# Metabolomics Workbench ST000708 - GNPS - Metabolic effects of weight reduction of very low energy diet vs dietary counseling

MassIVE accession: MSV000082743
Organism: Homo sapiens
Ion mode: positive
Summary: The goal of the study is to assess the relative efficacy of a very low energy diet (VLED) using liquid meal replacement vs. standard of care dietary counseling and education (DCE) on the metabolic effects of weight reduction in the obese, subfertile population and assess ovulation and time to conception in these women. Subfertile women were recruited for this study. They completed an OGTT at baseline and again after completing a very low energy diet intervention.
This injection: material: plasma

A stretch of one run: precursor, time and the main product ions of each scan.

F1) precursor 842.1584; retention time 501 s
+++ (30-100%): 842.1583. ++ (5-30%): 184.0736	526.3492	614.6209	812.6268. + (0-5%): 360.9860	517.3461	632.6139	632.6502	654.6117	655.6052	779.5979	837.7047.

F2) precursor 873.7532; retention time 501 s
+++ (30-100%): 815.7007	873.7490. ++ (5-30%): 184.0737	786.5862	814.5805. + (0-5%): 690.5988.

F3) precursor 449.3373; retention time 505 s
+++ (30-100%): 59.0638	449.3409. ++ (5-30%): 410.3272	419.3426. + (0-5%): 323.2086	350.3366.

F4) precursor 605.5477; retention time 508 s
+++ (30-100%): 264.2688	265.2726	587.5962. ++ (5-30%): 236.2357	237.2425	250.2520	252.2669	253.2678	282.2788	283.2863	341.3659. + (0-5%): 251.2534	335.1866	340.3551	575.5844	575.6061.

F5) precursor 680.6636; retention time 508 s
+++ (30-100%): 663.4558	680.6635. ++ (5-30%): 59.0627	369.3547	495.2707	551.3340	607.3934	670.6108. + (0-5%): 184.0704	381.3005	383.3166	435.3579	439.1978	463.3753	519.4343	547.4703	547.4806	551.2939	604.6033	663.4151	663.5643	663.5824	670.6397.

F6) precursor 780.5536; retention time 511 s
+++ (30-100%): 780.5507. ++ (5-30%): 597.4835	721.4682. + (0-5%): 100.1128	146.9814	184.0705	465.2433	475.3107	478.3141	507.4131	575.4991	575.5364	597.5275	605.5418	720.5971	745.5972	745.6235	745.6735	778.0657	778.2075.

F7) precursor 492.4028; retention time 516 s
+++ (30-100%): 102.1284	475.2974	492.4032. ++ (5-30%): 251.0445	307.1100	363.1715	391.2841	419.2332. + (0-5%): 60.0838	149.0236	409.2434	419.3521.

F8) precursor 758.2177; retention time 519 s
+++ (30-100%): 184.0734	758.2181. ++ (5-30%): 281.0494	341.0169	355.0722	429.0886	503.1075. + (0-5%): 147.0663	221.0844	415.0438	658.5915.

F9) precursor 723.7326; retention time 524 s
+++ (30-100%): 369.3551	370.3558	723.7314. ++ (5-30%): 88.1125	319.2227	355.1857	588.4949	608.5750	618.6288	663.4353	663.4691	706.4924. + (0-5%): 135.1175	147.1186	161.1324	229.1956	234.2241	243.1994	286.2538	320.2426	368.3367	551.3302	688.5778	706.5198	706.5645	706.6054.

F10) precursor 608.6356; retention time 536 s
+++ (30-100%): 608.6290. ++ (5-30%): 268.3005	340.3548	590.6254. + (0-5%): 286.3134	591.5947	606.7698.

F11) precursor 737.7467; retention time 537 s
+++ (30-100%): 737.7462. ++ (5-30%): 88.1124	579.5261	632.6313	702.5706. + (0-5%): 161.1332	178.9981	179.9975	195.0076	264.2673	432.2698	432.2943	434.2471	614.6235	638.6368	650.6256	650.6545	673.6039	673.6479	684.5436	684.5844	702.6125	720.5023	720.5364	720.5776	735.4083.

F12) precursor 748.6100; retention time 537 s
+++ (30-100%): 748.6122. ++ (5-30%): 184.0718	432.3580	461.3082. + (0-5%): 191.1704	308.2949	369.3441	369.3663	432.3347	607.5524	629.5350	629.5535	640.5469	647.5604	647.6663	671.6144	730.5771	731.6113.

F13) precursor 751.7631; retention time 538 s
+++ (30-100%): 88.1135	751.7543. ++ (5-30%): 88.1245	102.1288	390.2627	632.6038	632.6447	634.6473	652.6490	652.6635	707.5452	710.3842. + (0-5%): 568.5171	646.6538	646.6789	691.5120	721.4668	721.8043	733.7126.

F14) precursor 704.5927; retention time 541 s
+++ (30-100%): 369.3523. ++ (5-30%): 184.0719	301.2186	367.3369	669.5599. + (0-5%): 135.1191	147.1146	175.1494	205.1952	686.6666.

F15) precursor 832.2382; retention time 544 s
+++ (30-100%): 832.2385. ++ (5-30%): 184.0704	221.0795	281.0529	355.0678	429.0880. + (0-5%): 73.0515	147.0648	207.0350	265.0193	266.9998	326.9609	341.0018	341.0266	415.0217	415.0427	445.0503	489.0637	503.1047	503.1325	577.1209	649.4852	686.6250	686.6478	772.6037	815.2152.

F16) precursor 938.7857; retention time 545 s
+++ (30-100%): 903.7444. ++ (5-30%): 575.5013	576.5117	601.5208	621.4925	623.5023	647.4977. + (0-5%): 311.2384	367.2772	573.4852	577.5030	885.7179.

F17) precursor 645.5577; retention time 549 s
+++ (30-100%): 369.3523. ++ (5-30%): 98.9862	149.1314	243.2055	277.2193	367.3301	463.3818	610.5911	640.6240. + (0-5%): 99.1160	105.0687	135.1155	147.1179	161.1324	175.1493	207.2141	281.1856	369.3956	463.4111.

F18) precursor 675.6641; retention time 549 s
+++ (30-100%): 640.6304. ++ (5-30%): 360.3536	675.6664. + (0-5%): 658.6395.

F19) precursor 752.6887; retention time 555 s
+++ (30-100%): 752.6898. ++ (5-30%): 88.1131. + (0-5%): 88.0758	361.2859	366.1581	369.3457	664.6730	711.5421	711.5717	734.6207	734.7278	734.7584	750.2887.

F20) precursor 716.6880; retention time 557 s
+++ (30-100%): 716.6935. ++ (5-30%): 59.0638	356.9839	369.3524.

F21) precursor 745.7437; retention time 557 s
+++ (30-100%): 88.1140	687.5675	745.7537. ++ (5-30%): 184.0716	369.3537	604.5225	685.6194	687.6150	727.3055. + (0-5%): 80.9507	80.9589.

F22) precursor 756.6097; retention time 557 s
+++ (30-100%): 756.6037. ++ (5-30%): 337.2418	696.5816. + (0-5%): 184.0708	369.3307	397.2910	398.2724	416.3137	687.5406	687.5749	696.6360.

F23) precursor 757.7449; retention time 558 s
+++ (30-100%): 697.6090	757.7373. ++ (5-30%): 100.1124	184.0670	337.2485	338.2512	697.5709. + (0-5%): 100.1263	184.0742	184.0888	281.0461	337.3033	637.5747.

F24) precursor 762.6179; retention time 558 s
+++ (30-100%): 465.3933	491.4051	680.6235. ++ (5-30%): 184.0735	463.3781	467.4019	493.4250	517.4257	519.4402	545.4532	547.4694	573.4962	575.5120	601.5230	702.6068	745.6076	745.6442. + (0-5%): 263.2427	489.3888	727.6140	760.2266.

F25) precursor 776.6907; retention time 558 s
+++ (30-100%): 776.6837. ++ (5-30%): 88.1123	184.0735	640.6362	716.4470	716.4673	741.6652. + (0-5%): 360.3452	369.3401	385.2715	460.3817	574.4945	640.6683	758.6280	758.7504.

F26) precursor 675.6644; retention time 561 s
+++ (30-100%): 640.6280. ++ (5-30%): 360.3518	675.6638. + (0-5%): 658.6377.

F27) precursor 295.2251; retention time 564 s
+++ (30-100%): 179.1437	277.2161	295.2235. ++ (5-30%): 67.0557	83.0479	84.0826	93.0682	151.0477	151.1091	161.0954	162.1182	166.0905	167.1007	169.1211	194.0835	201.0614	212.1404	221.1143	259.2022	278.1819. + (0-5%): 55.0244	81.0687	105.0700	127.0533	127.0946	151.1536	168.0691	169.0752	199.0232	203.0979	204.1129	221.1353	253.1406	259.1697.

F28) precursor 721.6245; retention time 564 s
+++ (30-100%): 721.6163. ++ (5-30%): 59.0634	451.2231	580.5348. + (0-5%): 184.0701	383.3655	384.3569	580.5648	703.6191.

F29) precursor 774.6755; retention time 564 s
+++ (30-100%): 774.6721. ++ (5-30%): 88.1127	184.0760. + (0-5%): 385.2955	573.4964	756.5488	772.2280.

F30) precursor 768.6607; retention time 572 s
+++ (30-100%): 184.0724	495.4455	627.5361	686.5638	750.7096	750.7449. ++ (5-30%): 151.0720	151.0787	184.0790	191.1034	257.2283	338.3290	366.3784	397.3004	467.3963	468.4047	469.4102	470.4184	521.4330	522.4506	523.4661	550.5008	551.4799	576.4804	579.5209	579.5306	579.5413	660.8202	709.5002	709.5283	732.7079	732.7468	733.6870	751.6236	751.6545	766.2261.

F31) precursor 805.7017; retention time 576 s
+++ (30-100%): 805.6995. ++ (5-30%): 414.2604	599.4913	622.4902	746.4791. + (0-5%): 59.0626	59.0714	184.0738	413.2712	415.2779	507.4112	508.4440	520.4199	522.5052	524.5382	533.4346	541.5760	549.3850	577.5246	603.5182	604.5426	683.7461	745.4734	745.5237	745.6338	746.5221	746.5974	787.5848	787.6628	787.7535	788.7069	803.0615.

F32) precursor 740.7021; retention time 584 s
+++ (30-100%): 467.4081	495.4404	523.4722. ++ (5-30%): 551.5028. + (0-5%): 439.3770.

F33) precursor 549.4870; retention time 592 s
+++ (30-100%): 549.4824. ++ (5-30%): 420.3540	476.4078	489.2456	489.2641. + (0-5%): 83.0826	95.0877	107.0487	109.1018	121.1025	149.0567	150.0683	167.0686	219.2208	251.2149.

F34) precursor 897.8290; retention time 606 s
+++ (30-100%): 576.5052	598.4903	599.5019	600.5052	601.5182	602.5219	880.7451. ++ (5-30%): 550.4922	574.4877	575.5027	597.4858	604.5359	623.4998	624.5051	626.5192	862.7327	894.9022. + (0-5%): 243.2101	261.2204	262.2237	263.2367	287.2357	313.2726	337.2735	338.2771	339.2884	340.2924	548.4749	549.4852	573.4867	603.5341	625.5169	652.5335.

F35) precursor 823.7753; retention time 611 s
+++ (30-100%): 523.4700	524.4730	549.4862	550.4894	578.5206. ++ (5-30%): 522.4513	525.4775	526.4866	548.4733	551.4951	552.5053	576.5037	577.5122. + (0-5%): 285.2418	521.4604	549.5453	550.5438	553.5107	554.5081	579.5067	579.5250	580.5262	605.5262	806.7007	806.7294.

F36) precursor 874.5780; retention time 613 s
+++ (30-100%): 575.4980	576.5046	577.5081	600.5056	601.5093	857.7474. ++ (5-30%): 573.4872	574.4897	578.5203	579.5241	599.5016	602.5217	603.5236	839.7387	871.9796. + (0-5%): 263.2362	264.2395	313.2723	314.2740	856.7382.

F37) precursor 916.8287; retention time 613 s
+++ (30-100%): 605.5452	916.8204. ++ (5-30%): 88.1135	603.5360. + (0-5%): 575.5051	601.5065	617.5211	856.7336	899.7686	913.9002.

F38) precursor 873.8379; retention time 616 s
+++ (30-100%): 573.4868	574.4902	575.5017	576.5044	577.5175	578.5207	599.5019	600.5052	602.5201	856.7458. ++ (5-30%): 261.2209	313.2732	601.5182	604.5365	838.7346	870.9829. + (0-5%): 243.2107	262.2245	263.2367	264.2405	265.2497	314.2775	337.2740	339.2895	340.2932	549.4840	550.4901	552.5049	603.5311.

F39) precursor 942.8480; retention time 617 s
+++ (30-100%): 942.8461. ++ (5-30%): 88.1139. + (0-5%): 100.1128	601.5142	903.7326	939.8353.

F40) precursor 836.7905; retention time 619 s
+++ (30-100%): 537.4858	563.5007	577.5140. ++ (5-30%): 536.4703	538.4886	539.4969	549.4852	551.5028	562.4896	565.5164	576.5040	578.5175	579.5228	591.5323. + (0-5%): 535.4730	550.4895	561.4858	564.5048	575.5024	819.7304.
